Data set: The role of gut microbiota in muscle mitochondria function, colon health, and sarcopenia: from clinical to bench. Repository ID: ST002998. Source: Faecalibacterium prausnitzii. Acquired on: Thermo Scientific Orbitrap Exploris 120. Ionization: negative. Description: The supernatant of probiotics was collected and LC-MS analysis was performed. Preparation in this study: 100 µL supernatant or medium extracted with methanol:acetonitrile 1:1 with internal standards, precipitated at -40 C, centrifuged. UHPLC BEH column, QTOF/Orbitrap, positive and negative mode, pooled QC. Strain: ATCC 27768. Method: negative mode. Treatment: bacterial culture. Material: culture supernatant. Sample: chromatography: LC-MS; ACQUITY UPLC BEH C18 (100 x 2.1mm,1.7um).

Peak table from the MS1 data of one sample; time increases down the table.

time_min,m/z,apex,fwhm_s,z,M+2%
3.67,484.2,1.4e6,3,-,-
3.67,699.3,1.2e6,3,1,-
3.67,251.1,1.1e6,3,-,-
3.67,213.0,1.0e6,3,-,-
3.67,285.1,1.0e6,3,-,-
3.67,248.0,9.4e5,7,-,-
3.67,417.2,8.3e5,8,1,-
3.67,550.3,8.0e5,3,-,-
3.67,497.2,4.5e5,3,-,-
3.67,95.0,4.3e5,5,-,-
3.67,552.2,3.7e5,3,-,-
3.67,492.2,3.6e5,6,-,-
3.67,75.3,3.5e5,4,-,-
3.67,186.0,3.4e5,5,-,-
3.67,536.2,3.2e5,3,-,-
3.67,268.1,2.7e5,3,-,-
3.67,153.0,2.7e5,6,-,-
3.67,234.1,2.4e5,5,-,-
3.67,499.2,2.3e5,5,-,-
3.67,284.1,2.2e5,5,-,-
3.67,578.2,2.2e5,5,-,-
3.67,522.2,2.1e5,3,-,-
3.67,491.2,1.4e5,5,-,-
3.67,269.2,1.4e5,9,-,-
3.67,585.3,1.1e5,8,-,-
3.68,302.1,1.9e6,10,-,-
3.68,211.1,1.6e6,3,1,-
3.68,279.1,1.5e6,3,1,-
3.68,275.1,1.5e6,3,1,-
3.68,439.2,1.3e6,4,-,-
3.68,403.2,1.1e6,7,-,-
3.68,102.1,1.0e6,5,-,-
3.68,308.1,8.9e5,3,-,-
3.68,257.1,8.4e5,3,-,-
3.68,227.1,7.4e5,3,-,-
3.68,548.1,7.3e5,5,-,-
3.68,995.5,6.8e5,4,1,-
3.68,337.1,6.3e5,5,-,-
3.68,465.2,6.2e5,3,-,-
3.68,203.1,6.2e5,3,-,-
3.68,201.1,5.5e5,3,-,-
3.68,504.2,5.4e5,3,-,-
3.68,264.1,5.2e5,2,-,-
3.68,580.3,5.2e5,3,1,-
3.68,281.1,5.0e5,3,-,-
3.68,137.0,5.0e5,4,-,-
3.68,488.2,4.6e5,5,-,-
3.68,521.2,3.7e5,3,-,-
3.68,498.2,3.4e5,5,-,-
3.68,382.2,3.2e5,6,-,-
3.68,311.0,3.1e5,4,-,-
3.68,367.7,3.0e5,3,-,-
3.68,656.3,2.7e5,3,-,-
3.68,600.3,2.6e5,3,-,-
3.68,536.7,2.2e5,7,-,-
3.68,274.1,2.1e5,5,-,-
3.68,737.3,2.0e5,2,-,-
3.68,72.0,1.9e5,5,-,-
3.68,71.1,1.9e5,3,-,-
3.68,867.9,1.6e5,4,-,-
3.68,110.0,1.4e5,11,-,-
3.69,421.2,2.7e6,5,1,-
3.69,373.2,2.3e6,5,-,-
3.69,176.1,1.4e6,4,-,-
3.69,244.1,1.0e6,3,-,-
3.69,419.7,1.0e6,4,-,-
3.69,262.1,8.4e5,13,-,-
3.69,840.4,7.8e5,3,1,-
3.69,413.2,7.2e5,6,-,-
3.69,289.1,6.5e5,5,-,-
3.69,305.1,6.0e5,3,-,-
3.69,688.3,5.9e5,4,-,-
3.69,309.1,5.6e5,3,-,-
3.69,420.2,5.6e5,3,-,-
3.69,582.3,4.4e5,5,-,-
3.69,542.2,4.0e5,7,-,-
3.69,313.1,3.8e5,4,-,-
3.69,93.0,3.7e5,4,-,-
3.69,331.1,3.5e5,3,-,-
3.69,426.7,3.0e5,3,-,-
3.69,497.7,3.0e5,4,-,-
3.69,835.8,2.3e5,3,-,-
3.69,707.3,2.3e5,3,-,-
3.69,736.3,2.2e5,3,-,-
3.69,136.1,2.0e5,3,-,-
3.69,241.1,1.7e5,4,-,-
3.69,535.2,1.6e5,5,-,-
3.70,595.3,1.9e6,3,1,7
3.70,230.1,1.2e6,3,-,-
3.70,853.4,1.1e6,4,1,15
3.70,297.1,1.0e6,3,1,-
3.70,396.2,5.7e5,5,-,-
3.70,252.1,4.1e5,4,-,-
3.70,122.1,2.7e5,4,-,-
3.70,364.1,2.6e5,5,-,-
3.70,882.4,2.2e5,3,1,-
3.70,297.6,2.0e5,3,-,-
3.70,91.0,1.9e5,14,-,-
3.70,886.5,1.7e5,3,-,-
3.70,615.3,1.6e5,3,-,-
3.70,745.4,1.5e5,4,-,-
3.70,713.4,1.3e5,3,-,-
3.70,1092.1,1.1e5,3,-,-
3.71,405.7,1.6e6,3,-,-
3.71,427.2,1.4e6,3,-,-
3.71,316.5,9.6e5,3,-,-
3.71,442.7,5.0e5,3,-,-
3.71,440.7,4.0e5,3,-,-
3.71,224.0,2.5e5,3,-,-
3.71,1033.5,2.2e5,4,-,-
3.71,687.3,2.1e5,10,-,-
3.71,836.1,2.1e5,5,-,-
3.71,326.2,1.9e5,4,-,-
3.71,828.4,1.2e5,4,-,-
3.72,470.2,2.5e6,5,1,-
3.72,611.1,1.2e6,3,1,-
3.72,576.2,5.8e5,3,-,-
3.72,495.7,5.4e5,5,-,-
3.72,659.3,4.7e5,3,-,-
3.72,539.7,4.6e5,4,-,-
3.72,344.2,4.5e5,3,-,-
3.72,169.0,3.1e5,2,-,-
3.72,689.3,2.8e5,7,-,-
3.72,923.6,2.8e5,3,-,-
3.72,420.7,2.2e5,7,-,-
3.72,992.4,1.8e5,9,1,-
3.72,1080.5,1.8e5,3,-,-
3.72,1033.0,1.7e5,4,1,-
3.72,622.8,1.6e5,3,-,-
3.72,742.4,1.6e5,3,-,-
3.73,523.3,1.4e6,5,-,-
3.73,359.2,1.1e6,4,-,-
3.73,566.3,5.6e5,3,1,-
3.73,648.4,5.1e5,3,-,-
3.73,303.1,5.0e5,3,-,-
3.73,418.7,4.5e5,3,-,-
3.73,365.1,4.3e5,3,-,-
3.73,171.1,3.8e5,7,-,-
3.73,648.9,3.7e5,3,-,-
3.73,371.2,3.4e5,5,-,-
3.73,315.0,2.9e5,8,-,-
3.73,414.2,2.8e5,3,-,-
3.73,595.8,2.6e5,3,-,-
3.73,623.3,1.3e5,3,-,-
3.73,412.2,1.1e5,3,-,-
3.75,143.0,2.0e6,9,-,-
3.75,443.7,1.1e6,3,-,-
3.75,255.2,6.8e5,17,-,-
3.75,204.1,5.9e5,3,-,-
3.75,385.2,4.5e5,3,-,-
3.75,510.2,4.2e5,3,-,-
3.75,771.4,2.7e5,5,1,-
3.75,545.3,2.6e5,6,-,-
3.75,888.4,2.5e5,2,-,-
3.75,673.3,1.7e5,8,-,-
3.75,301.1,1.3e5,3,-,-
3.75,741.4,1.3e5,5,-,-
3.76,360.6,2.4e6,3,-,-
3.76,444.2,1.4e6,4,1,-
3.76,361.1,9.0e5,3,-,-
3.76,568.2,7.8e5,5,-,-
3.76,503.2,5.9e5,6,-,-
3.76,554.2,5.3e5,3,-,-
3.76,501.3,4.0e5,3,-,-
3.76,621.3,2.3e5,2,-,-
3.76,673.8,2.2e5,3,-,-
3.76,397.1,1.9e5,4,-,-
3.76,564.2,1.5e5,3,-,-
3.76,689.8,1.3e5,7,-,-
3.77,550.2,2.0e6,3,1,-
3.77,588.1,1.9e6,3,-,-
3.77,121.0,1.5e6,3,-,-
3.77,202.0,1.0e6,3,-,-
3.77,419.2,7.0e5,3,-,-
3.77,170.0,4.1e5,5,-,-
3.77,500.2,2.4e5,11,-,-
3.78,415.1,2.3e6,3,1,-
3.78,355.1,1.4e6,3,-,-
3.78,657.3,8.8e5,3,-,-
3.78,661.2,8.7e5,3,-,-
3.78,481.1,3.7e5,2,-,-
3.78,699.3,2.8e5,5,-,-
3.78,630.3,1.8e5,7,-,-
3.78,531.2,1.5e5,8,-,-
3.79,115.0,2.6e6,5,-,-
3.79,215.1,2.6e6,3,-,-
3.79,305.0,1.4e6,3,-,-
3.79,514.3,1.2e6,3,-,-
3.79,611.3,7.3e5,3,-,-
3.79,374.1,5.7e5,3,-,-
3.79,527.1,5.5e5,7,-,-
3.80,639.8,2.4e6,3,1,-
3.80,640.3,1.9e6,3,1,-
3.80,97.0,1.8e6,5,-,-
3.80,299.1,1.2e6,3,-,-
3.80,235.0,9.5e5,3,-,-
3.80,218.0,8.3e5,3,-,-
3.80,423.1,7.3e5,5,-,-
3.80,598.2,7.0e5,3,-,-
3.80,526.2,5.7e5,3,-,-
3.80,483.1,5.5e5,4,-,-
3.80,476.1,5.0e5,2,-,-
3.80,734.9,4.3e5,3,-,-
3.80,940.3,3.2e5,3,-,-
3.80,446.2,2.9e5,9,-,-
3.80,656.3,2.7e5,4,-,-
3.80,398.1,2.6e5,4,-,-
3.80,547.2,2.2e5,3,-,-
3.80,563.2,2.1e5,4,-,-
3.80,732.9,2.0e5,3,-,-
3.80,647.2,1.8e5,5,-,-
3.81,358.1,2.6e6,3,-,-
3.81,516.2,2.1e6,3,-,-
3.81,496.2,1.3e6,6,1,-
3.81,273.1,8.0e5,5,-,-
3.81,572.3,7.9e5,3,1,-
3.81,1017.5,7.5e5,4,1,-
3.81,71.0,6.9e5,4,-,-
3.81,574.3,3.9e5,5,-,-
3.81,85.0,3.3e5,5,-,-
3.81,924.0,2.9e5,4,-,-
3.81,924.5,2.7e5,7,-,-
3.81,277.1,2.6e5,4,-,-
3.81,256.2,1.9e5,4,-,-
3.82,384.1,1.1e6,5,-,-
3.82,540.2,8.4e5,3,-,-
3.82,363.1,6.7e5,6,-,-
3.82,1017.0,6.5e5,5,1,-
3.82,411.2,6.0e5,3,-,-
3.82,87.0,5.8e5,11,-,-
3.82,431.1,5.6e5,5,-,-
3.82,823.4,3.1e5,3,-,-
3.82,700.3,2.4e5,9,-,-
3.82,705.2,2.1e5,5,-,-
3.83,287.6,1.9e6,3,-,-
3.83,281.1,1.2e6,6,-,-
3.83,727.3,1.2e6,4,1,-
3.83,297.1,1.1e6,4,-,-
3.83,526.8,9.3e5,3,1,-
3.83,484.3,8.4e5,7,-,-
3.83,527.3,8.1e5,5,-,-
3.83,389.2,7.8e5,7,-,-
3.83,645.3,7.3e5,3,-,-
3.83,744.3,6.8e5,5,1,-
3.83,669.3,6.0e5,3,-,-
3.83,83.0,5.3e5,6,-,-
3.83,323.1,4.8e5,5,-,-
3.83,456.2,4.4e5,3,-,-
3.83,498.3,4.0e5,4,-,-
3.83,125.0,3.4e5,3,-,-
3.83,1054.5,3.1e5,4,-,-
3.83,448.2,1.4e5,9,-,-
3.84,275.1,2.3e6,3,-,-
3.84,569.2,1.4e6,3,-,-
3.84,376.1,1.3e6,3,1,-
3.84,515.2,1.1e6,3,-,-
3.84,524.3,1.0e6,3,-,-
3.84,510.1,1.0e6,4,-,-
3.84,417.2,9.6e5,4,-,-
3.84,305.1,9.5e5,3,-,-
3.84,856.4,8.3e5,3,1,-
3.84,276.1,8.1e5,4,-,-
3.84,272.1,8.0e5,3,-,-
3.84,303.1,7.4e5,3,-,-
3.84,260.1,7.3e5,5,-,-
3.84,635.3,6.4e5,3,-,-
3.84,173.1,5.7e5,5,-,-
3.84,856.9,5.1e5,3,-,-
3.84,367.1,5.0e5,3,-,-
3.84,504.2,4.9e5,3,-,-
3.84,650.3,4.6e5,3,-,-
3.84,835.4,4.2e5,4,-,-
3.84,417.7,3.3e5,5,-,-
3.84,280.1,3.0e5,4,-,-
3.84,442.2,2.6e5,5,-,-
3.86,314.1,2.7e6,3,-,-
3.86,487.2,2.6e6,3,-,-
3.86,204.1,2.6e6,3,-,-
3.86,329.1,2.0e6,3,-,-
3.86,186.0,1.5e6,3,-,-
3.86,168.0,1.3e6,3,-,-
3.86,321.1,1.2e6,3,-,-
3.86,628.3,1.0e6,10,1,-
3.86,354.1,9.7e5,5,-,-
3.86,217.0,9.7e5,3,-,-
3.86,152.1,9.3e5,2,-,-
3.86,190.0,8.0e5,5,-,-
3.86,345.1,7.6e5,3,-,-
3.86,192.0,6.5e5,7,-,-
3.86,76.1,6.0e5,4,-,-
3.86,266.1,5.4e5,2,-,-
3.86,278.1,4.2e5,3,-,-
3.86,291.1,4.0e5,4,-,-
3.86,713.8,4.0e5,4,-,-
3.86,478.2,4.0e5,2,-,-
3.86,714.3,3.9e5,7,-,-
3.86,219.1,3.9e5,4,-,-
3.86,549.2,3.3e5,3,-,-
3.86,274.6,3.3e5,6,-,-
3.86,544.2,2.9e5,16,-,-
3.86,494.2,2.7e5,15,-,-
3.87,199.1,2.2e6,3,1,-
3.87,415.1,2.1e6,3,-,-
3.87,201.1,2.1e6,3,-,-
3.87,393.2,1.9e6,3,-,-
3.87,355.1,1.5e6,3,-,-
3.87,502.2,1.4e6,2,-,-
3.87,362.1,1.2e6,3,-,-
3.87,429.2,1.1e6,4,-,-
3.87,765.3,8.4e5,4,-,-
3.87,331.1,7.7e5,3,-,-
3.87,634.8,7.4e5,3,-,-
3.87,267.1,6.1e5,7,-,-
3.87,286.1,6.1e5,3,-,-
3.87,222.1,5.1e5,8,-,-
3.87,508.2,3.4e5,7,-,-
3.88,443.2,1.8e6,7,-,-
3.88,318.1,1.8e6,4,-,-
3.88,792.3,5.7e5,3,-,-
3.88,361.1,5.1e5,6,-,-
3.88,502.7,3.8e5,3,-,-
3.88,601.3,2.8e5,5,-,-
3.88,605.2,1.9e5,4,-,-
3.89,543.2,7.1e5,6,-,-
3.89,383.7,6.9e5,3,-,-
3.89,768.3,4.9e5,5,-,-
3.89,825.4,4.7e5,3,-,-
3.89,513.2,4.1e5,5,-,-
3.89,701.3,3.2e5,5,-,-
3.89,547.1,3.0e5,3,-,-
3.89,841.4,2.4e5,4,-,-
3.89,625.3,2.0e5,3,-,-
3.90,384.1,2.5e6,3,-,-
3.90,589.2,2.4e6,3,1,-
3.90,290.1,1.4e6,3,-,-
3.90,224.1,1.3e6,3,-,-
3.90,71.0,1.2e6,4,-,-
3.90,287.1,9.4e5,3,-,-
3.90,570.2,8.4e5,3,1,-
3.90,496.1,7.9e5,3,-,-
3.90,865.4,7.1e5,3,-,-
3.90,620.2,7.0e5,3,-,-
3.90,517.2,5.9e5,3,-,-
3.90,348.1,4.7e5,7,-,-
3.90,655.3,4.0e5,3,-,-
3.90,573.2,3.0e5,3,-,-
3.90,675.3,2.8e5,4,-,-
3.90,172.0,2.3e5,5,-,-
3.90,309.0,1.7e5,6,-,-
3.90,100.2,1.4e5,5,-,-
3.91,523.3,2.7e6,5,-,-
3.91,460.2,2.0e6,3,-,-
3.91,663.8,1.5e6,3,1,-
3.91,457.2,1.5e6,5,1,-
3.91,373.2,1.4e6,3,-,-
3.91,279.6,8.8e5,3,-,-
3.91,736.3,6.1e5,3,-,-
3.91,735.8,6.0e5,3,1,-
3.91,967.5,5.9e5,5,1,-
3.91,503.2,5.4e5,3,-,-
3.91,968.0,4.9e5,5,-,-
3.91,528.2,4.0e5,3,-,-
3.91,299.0,2.3e5,4,-,-
3.91,300.1,2.0e5,5,-,-
3.91,748.3,1.8e5,3,-,-
3.91,299.1,1.8e5,3,-,-
3.91,165.0,1.2e5,5,-,-
3.92,663.3,2.4e6,3,1,17
3.92,452.2,1.9e6,3,1,-
3.92,145.0,1.4e6,5,-,-
3.92,452.7,1.1e6,3,-,-
3.92,336.0,8.6e5,3,-,-
3.92,729.3,7.3e5,3,-,-
3.92,905.4,7.1e5,3,1,-
3.92,688.2,6.7e5,3,-,-
3.92,728.8,6.6e5,3,-,-
3.92,216.1,6.4e5,3,-,-
3.92,276.1,5.7e5,5,-,-
3.92,203.0,3.7e5,3,-,-
3.92,408.1,3.3e5,3,-,-
3.92,575.2,2.7e5,4,-,-
3.92,545.2,2.3e5,5,-,-
3.92,381.2,2.1e5,5,-,-
3.92,212.1,1.3e5,5,-,-
3.93,646.3,2.7e6,3,1,-
3.93,866.4,1.9e6,4,1,12
3.93,433.2,1.8e6,3,-,-
3.93,382.1,1.7e6,3,-,-
3.93,304.5,1.4e6,3,-,-
3.93,383.1,1.2e6,5,-,-
3.93,344.1,1.2e6,3,-,-
3.93,249.1,1.1e6,3,-,-
3.93,363.2,9.8e5,3,1,-
3.93,322.6,9.1e5,3,-,-
3.93,727.3,8.8e5,3,1,-
3.93,317.1,7.4e5,4,-,-
3.93,610.1,6.6e5,3,-,-
3.93,584.3,5.0e5,3,-,-
3.93,547.2,4.5e5,3,-,-
3.93,363.7,4.3e5,2,-,-
